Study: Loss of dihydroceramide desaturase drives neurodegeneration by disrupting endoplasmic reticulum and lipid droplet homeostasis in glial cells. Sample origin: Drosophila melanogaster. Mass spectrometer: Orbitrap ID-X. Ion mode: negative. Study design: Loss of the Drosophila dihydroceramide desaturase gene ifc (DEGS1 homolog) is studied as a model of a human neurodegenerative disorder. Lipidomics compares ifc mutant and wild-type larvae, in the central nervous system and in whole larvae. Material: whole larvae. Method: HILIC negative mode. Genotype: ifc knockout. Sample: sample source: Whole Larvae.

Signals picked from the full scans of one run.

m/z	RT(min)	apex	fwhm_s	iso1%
273.039	5.14	1.7e4	5	-
136.052	5.14	1.3e4	46	-
161.046	5.15	1.9e5	5	-
128.035	5.15	1.8e5	6	-
76.970	5.15	6.7e4	12	-
83.025	5.15	6.4e4	17	-
320.092	5.15	2.0e4	9	-
120.057	5.15	1.4e4	26	-
130.087	5.16	1.7e5	3	-
88.040	5.16	1.1e5	4	-
157.052	5.16	2.6e4	4	-
346.056	5.16	1.4e4	6	-
178.052	5.17	1.1e5	2	-
132.067	5.17	1.3e4	9	-
145.051	5.18	2.2e4	7	-
130.087	5.19	1.7e5	21	-
137.024	5.19	8.7e4	9	-
217.049	5.19	2.2e4	11	-
74.025	5.20	3.9e4	3	-
161.046	5.21	1.8e5	2	-
178.051	5.21	1.3e5	3	-
90.010	5.21	4.2e4	2	-
93.001	5.21	2.1e4	38	-
370.140	5.21	1.7e4	7	-
203.067	5.21	1.6e4	16	-
285.046	5.21	1.5e4	9	-
204.034	5.21	1.4e4	10	-
245.034	5.21	1.4e4	8	-
299.077	5.21	1.4e4	6	-
346.118	5.21	1.3e4	3	-
371.136	5.21	7.5e4	6	11
182.075	5.21	3.6e4	12	-
217.119	5.21	3.5e4	8	-
302.136	5.21	2.9e4	8	15
296.942	5.21	1.9e4	8	-
97.041	5.22	6.5e4	5	6
122.878	5.22	2.1e4	8	-
163.061	5.22	2.1e4	9	-
119.025	5.24	4.5e4	19	-
103.040	5.24	3.4e4	2	-
76.970	5.25	5.0e4	4	-
253.093	5.25	1.5e4	8	-
350.048	5.26	1.3e5	7	11
166.054	5.26	6.5e4	12	7
352.064	5.26	4.8e4	23	11
128.035	5.26	1.7e5	17	-
97.041	5.26	6.5e4	3	-
92.025	5.26	3.4e4	10	-
225.017	5.26	1.6e4	9	-
293.099	5.26	1.3e4	10	-
141.021	5.27	5.6e4	9	-
157.052	5.27	2.3e4	8	-
288.120	5.27	1.5e4	8	-
159.031	5.28	1.9e4	13	-
130.041	5.28	1.8e4	6	-
90.010	5.30	4.4e4	9	7
114.936	5.30	2.8e4	8	-
91.030	5.32	6.4e4	4	-
369.121	5.32	8.2e4	4	11
141.021	5.32	5.7e4	7	-
92.025	5.32	3.1e4	14	-
85.030	5.32	2.3e4	3	-
157.052	5.32	2.2e4	3	-
368.124	5.32	1.8e4	6	-
397.116	5.32	1.4e4	3	-
547.169	5.33	1.8e4	2	-
87.009	5.36	8.7e4	3	-
360.129	5.36	8.3e4	8	15
103.040	5.36	3.3e4	7	-
116.929	5.36	2.4e4	17	-
83.014	5.36	1.6e4	2	-
283.030	5.36	1.6e4	14	-
79.957	5.36	1.4e4	2	-
397.116	5.36	1.3e4	2	-
91.022	5.36	1.0e5	5	-
126.011	5.36	1.3e4	2	-
91.030	5.37	6.0e4	3	-
124.004	5.38	1.3e4	2	-
76.970	5.39	7.4e4	3	-
149.045	5.39	3.2e4	5	-
126.011	5.39	1.5e4	6	-
116.072	5.40	8.1e4	4	-
119.035	5.41	1.5e5	4	-
87.009	5.41	1.2e5	3	-
239.077	5.41	7.8e4	11	8
366.108	5.41	9.8e4	13	-
309.109	5.41	5.2e4	11	15
304.071	5.41	4.4e4	11	-
90.010	5.41	3.4e4	5	-
114.936	5.41	3.1e4	2	-
249.022	5.41	3.1e4	7	-
159.031	5.41	1.7e4	10	-
211.001	5.41	1.4e4	19	-
153.017	5.41	1.3e4	18	-
83.025	5.42	5.4e4	5	-
125.024	5.42	5.1e4	6	-
85.030	5.42	5.1e4	10	5
141.021	5.42	4.8e4	4	-
98.025	5.42	3.5e4	10	-
83.014	5.42	2.0e4	9	-
173.488	5.42	1.4e4	5	-
271.004	5.42	1.4e4	9	-
91.022	5.43	9.5e4	5	-
79.957	5.43	2.3e4	4	-
168.043	5.44	4.5e4	10	-
125.007	5.44	2.1e4	10	-
147.030	5.45	8.5e4	16	-
348.106	5.45	1.9e4	9	13
74.025	5.45	6.0e4	7	-
79.957	5.45	1.9e4	2	-
141.017	5.45	1.7e4	16	-
114.936	5.46	2.8e4	3	-
125.899	5.46	1.4e4	26	-
88.041	5.47	1.4e5	3	-
91.030	5.47	6.2e4	5	-
149.045	5.47	3.6e4	5	-
103.040	5.47	3.5e4	3	-
90.010	5.47	3.3e4	3	-
130.041	5.47	1.7e4	6	-
125.024	5.48	5.0e4	9	-
547.171	5.48	4.6e4	11	16
173.490	5.48	1.3e4	7	-
145.051	5.49	5.2e4	11	10
157.052	5.49	1.8e4	3	-
112.052	5.49	5.1e4	6	-
99.020	5.50	7.2e4	3	6
141.021	5.51	5.4e4	2	-
130.041	5.51	1.5e4	2	-
242.052	5.52	3.2e4	20	-
306.100	5.52	2.8e4	7	-
173.093	5.52	2.3e4	8	-
217.035	5.52	1.7e4	12	-
241.012	5.52	1.5e4	14	-
547.171	5.53	3.8e4	6	-
359.119	5.53	1.8e4	13	-
88.040	5.53	1.5e5	8	-
207.051	5.54	9.8e4	10	7
120.055	5.54	2.0e4	8	-
130.041	5.54	1.9e4	4	-
119.035	5.55	1.4e5	2	-
91.022	5.55	1.1e5	4	-
116.072	5.55	9.9e4	7	-
119.025	5.55	4.8e4	13	-
123.902	5.55	4.4e4	17	-
90.010	5.55	4.2e4	8	-
240.052	5.55	4.0e4	11	14
141.031	5.55	2.5e4	31	-
157.052	5.55	2.5e4	7	-
201.125	5.55	1.6e4	8	-
471.071	5.56	3.6e4	7	16
307.115	5.56	2.3e4	8	-
346.041	5.57	3.6e4	6	-
121.041	5.57	2.8e4	11	-
124.040	5.57	1.7e4	27	-
123.020	5.57	1.3e4	30	-
119.054	5.57	1.5e5	7	16
112.052	5.57	5.6e4	6	-
130.087	5.58	1.4e5	8	-
97.041	5.58	7.0e4	3	-
98.025	5.58	3.8e4	4	-
103.040	5.58	3.6e4	7	-
116.025	5.58	3.5e4	51	-
233.022	5.58	2.8e4	8	-
173.488	5.58	2.5e4	6	-
534.107	5.58	1.6e4	11	-
250.093	5.59	7.6e4	9	11
91.030	5.59	6.2e4	25	-
141.021	5.59	5.9e4	8	-
281.249	5.59	2.8e4	55	-
596.119	5.59	1.7e4	6	-
202.066	5.59	1.3e4	3	-
249.055	5.60	1.8e5	8	9
693.120	5.60	1.3e5	7	25
347.052	5.60	8.0e4	8	-
97.041	5.60	6.0e4	5	-
135.945	5.60	5.0e4	20	-
160.061	5.60	3.5e4	9	-
171.078	5.60	3.2e4	8	-
125.900	5.60	1.8e4	35	-
159.031	5.60	1.8e4	5	-
528.125	5.60	1.3e4	9	-
74.025	5.60	2.1e5	3	-
424.033	5.60	3.5e4	7	12
225.186	5.60	2.9e4	19	-
96.970	5.60	1.6e4	4	-
96.960	5.60	1.3e4	12	-
693.122	5.61	1.3e5	7	25
93.001	5.61	2.0e4	19	-
83.025	5.62	6.4e4	2	-
119.025	5.62	3.8e4	3	-
134.047	5.62	3.4e4	12	-
119.054	5.63	9.8e4	4	-
286.105	5.63	5.5e4	10	-
166.054	5.63	5.4e4	8	-
121.041	5.63	3.1e4	6	-
173.489	5.63	2.7e4	4	-
597.158	5.63	2.1e4	6	-
256.237	5.63	2.0e4	16	-
159.031	5.63	1.7e4	3	-
368.037	5.63	1.5e4	8	-
253.218	5.63	1.4e4	16	-
95.980	5.63	4.1e4	27	-
346.068	5.63	3.6e4	9	-
175.025	5.63	2.6e4	11	-
96.977	5.63	2.6e4	56	-
118.053	5.63	2.0e4	8	-
341.108	5.63	1.8e4	10	-
83.025	5.64	6.6e4	5	-
146.046	5.64	5.6e4	2	-
116.035	5.64	2.1e4	51	-
138.031	5.64	1.5e4	20	-
91.022	5.65	1.1e5	9	-
76.970	5.65	8.7e4	14	-
135.045	5.65	4.1e4	53	-
157.052	5.65	1.9e4	10	-
346.071	5.65	1.6e4	11	-
99.020	5.66	7.8e4	11	-
117.020	5.66	6.2e4	3	-
149.045	5.66	5.6e4	11	-
527.124	5.67	4.3e4	4	-
134.047	5.67	3.5e4	2	-
688.174	5.67	2.2e4	8	-
309.109	5.67	1.9e4	6	-
71.015	5.67	1.7e4	6	-
144.067	5.67	1.4e4	8	-
188.057	5.67	1.2e5	5	7
222.062	5.68	6.1e4	12	-
119.025	5.68	4.1e4	1	7
159.031	5.68	1.3e4	6	-
171.006	5.68	1.3e4	9	-
149.045	5.69	5.5e4	5	-
112.052	5.69	5.1e4	3	7
359.119	5.69	4.0e4	10	-
85.030	5.70	6.2e4	5	-
144.038	5.70	3.2e4	11	-
83.014	5.70	2.0e4	13	-
547.172	5.70	1.6e4	4	23
203.067	5.70	2.4e4	9	-
257.078	5.70	1.3e4	8	-
131.035	5.71	1.9e5	20	-
115.040	5.71	1.3e4	32	-
87.009	5.72	1.3e5	4	3
97.041	5.73	4.7e4	4	-
107.035	5.73	1.8e4	8	-
75.009	5.73	1.4e4	31	-
97.030	5.73	1.3e4	14	-
293.099	5.74	9.0e4	8	-
125.024	5.74	6.0e4	10	7
83.014	5.74	2.1e4	4	-
488.162	5.74	1.4e4	6	-
87.009	5.76	1.1e5	5	-
130.087	5.76	1.0e5	2	-
131.046	5.76	3.1e4	6	-
187.025	5.77	1.9e4	10	-
168.028	5.77	4.9e4	13	8
118.051	5.79	1.9e5	10	-
315.081	5.81	4.8e4	10	-
383.114	5.81	1.5e4	7	-
613.161	5.81	8.0e4	3	25
76.970	5.81	5.5e4	34	-
130.051	5.81	4.4e4	17	-
308.081	5.81	2.9e4	8	-
189.088	5.81	2.4e4	8	-
99.009	5.82	1.1e5	11	-
112.052	5.82	4.8e4	19	-
147.043	5.82	4.6e4	11	-
328.058	5.82	2.8e4	4	-
653.142	5.82	2.3e4	7	-
97.041	5.83	4.1e4	2	-
613.162	5.84	8.0e4	3	25
283.104	5.84	2.8e4	8	-
231.062	5.84	1.6e4	7	-
288.066	5.84	1.5e4	5	-
272.089	5.85	4.1e4	9	-
307.074	5.85	2.5e4	7	-
153.532	5.86	1.5e4	2	-
614.160	5.86	1.4e4	5	-
97.041	5.87	3.8e4	3	-
173.489	5.87	2.8e4	4	-
328.058	5.87	2.7e4	5	-
153.036	5.88	2.4e4	9	-
613.163	5.89	5.9e4	2	-
664.120	5.89	5.8e4	8	30
331.555	5.89	1.8e4	6	28
89.037	5.89	1.6e4	8	-
261.073	5.89	1.5e4	6	-
118.023	5.90	2.1e5	3	-
358.032	5.90	5.8e4	5	-
173.488	5.90	2.8e4	8	-
146.052	5.90	1.4e4	10	-
366.049	5.90	7.6e4	7	-
116.035	5.90	1.9e4	23	-
81.046	5.91	1.6e4	8	-
215.033	5.92	8.0e4	2	-
116.072	5.92	6.5e4	10	-
154.065	5.92	4.7e4	8	-
175.025	5.92	4.1e4	3	-
117.017	5.92	2.2e4	3	-
167.021	5.92	1.8e4	5	-
217.030	5.92	1.7e4	5	-
90.045	5.92	1.6e4	10	-
195.051	5.92	1.5e4	2	-
117.022	5.93	3.3e4	8	-
137.036	5.93	9.4e4	9	-
118.041	5.93	4.8e4	11	-
136.052	5.94	6.3e4	11	7
521.121	5.95	2.8e4	6	21
323.097	5.95	2.5e4	4	15
155.059	5.96	9.4e4	8	-
346.056	5.96	4.1e4	3	-
108.057	5.96	2.6e4	10	-
403.150	5.96	1.8e4	5	-
71.014	5.97	3.3e4	4	-
132.030	5.97	4.5e4	2	-
521.122	5.97	2.0e4	3	30
94.049	5.97	1.8e4	11	-
91.030	5.98	4.9e4	5	-
366.050	5.98	4.6e4	4	15
411.166	5.98	2.7e4	7	27
358.033	5.98	1.6e4	2	-
156.069	5.98	1.4e4	11	-
112.040	5.99	4.4e4	11	-
411.164	5.99	3.0e4	7	-
154.068	5.99	2.4e4	2	-
323.098	5.99	2.1e4	4	-
331.114	5.99	2.0e4	7	-
197.022	5.99	1.4e4	6	-
176.044	6.01	5.1e4	9	-
331.113	6.01	1.5e4	3	-
323.098	6.01	1.4e4	3	-
307.080	6.02	2.1e4	7	-
256.096	6.02	1.6e4	7	-
145.062	6.02	1.3e4	2	-
130.087	6.03	9.7e4	8	-
114.056	6.04	1.8e5	2	-
113.036	6.04	5.3e4	2	-
112.052	6.04	4.3e4	8	-
112.986	6.04	1.7e4	3	-
102.056	6.05	7.1e4	6	-
101.024	6.05	3.9e4	4	-
130.041	6.05	1.3e4	3	-
966.948	6.07	1.4e4	4	117
99.020	6.08	5.6e4	4	-
116.072	6.08	5.3e4	5	-
247.094	6.08	2.4e4	7	12
173.009	6.08	1.6e4	8	-
118.051	6.09	7.6e4	13	-
83.025	6.09	4.0e4	2	-
110.072	6.10	5.2e4	3	-
141.021	6.10	4.3e4	6	-
78.959	6.10	3.2e4	2	-
189.052	6.10	1.5e4	9	-
196.062	6.11	5.6e4	10	-
132.050	6.12	6.7e4	9	-
114.020	6.12	6.2e4	5	-
794.158	6.12	1.5e4	5	32
173.010	6.14	4.4e4	2	-
83.025	6.14	3.6e4	3	7
662.104	6.14	1.5e5	4	-
78.959	6.14	1.3e5	2	-
809.178	6.14	3.2e4	7	37
145.067	6.14	2.2e4	3	-
134.048	6.14	1.5e4	3	-
540.056	6.15	3.2e4	8	-
313.113	6.15	1.9e4	9	-
160.061	6.15	1.6e4	10	-
129.019	6.17	7.4e4	2	-
146.059	6.17	6.8e4	9	-
339.056	6.17	1.5e4	4	-
662.104	6.18	1.6e5	5	-
808.174	6.18	1.0e5	7	-
101.072	6.18	3.4e4	9	-
134.047	6.18	2.7e4	26	-
173.104	6.18	1.3e4	8	-
834.119	6.18	7.4e4	6	33
103.040	6.18	3.7e4	4	-
173.093	6.19	2.3e4	10	-
84.046	6.19	1.3e4	10	-
91.022	6.21	9.2e4	7	-
145.065	6.21	7.6e4	7	-
141.021	6.21	5.5e4	5	-
130.041	6.21	2.2e4	9	-
202.079	6.21	1.6e5	5	-
317.075	6.21	1.4e5	2	9
685.137	6.21	8.1e4	3	25
473.163	6.21	7.1e4	5	18
387.128	6.21	6.8e4	6	14
515.035	6.21	6.6e4	3	-
152.996	6.21	5.6e4	8	-
112.052	6.21	4.7e4	33	-
173.489	6.21	4.0e4	4	-
663.107	6.21	3.8e4	10	36
167.044	6.21	3.3e4	13	-
559.142	6.21	3.3e4	5	21
82.030	6.21	2.7e4	20	-
339.057	6.21	2.6e4	9	-
109.041	6.21	2.4e4	14	-
729.247	6.21	2.3e4	3	-
164.072	6.21	2.2e4	7	-
303.060	6.21	1.8e4	2	-
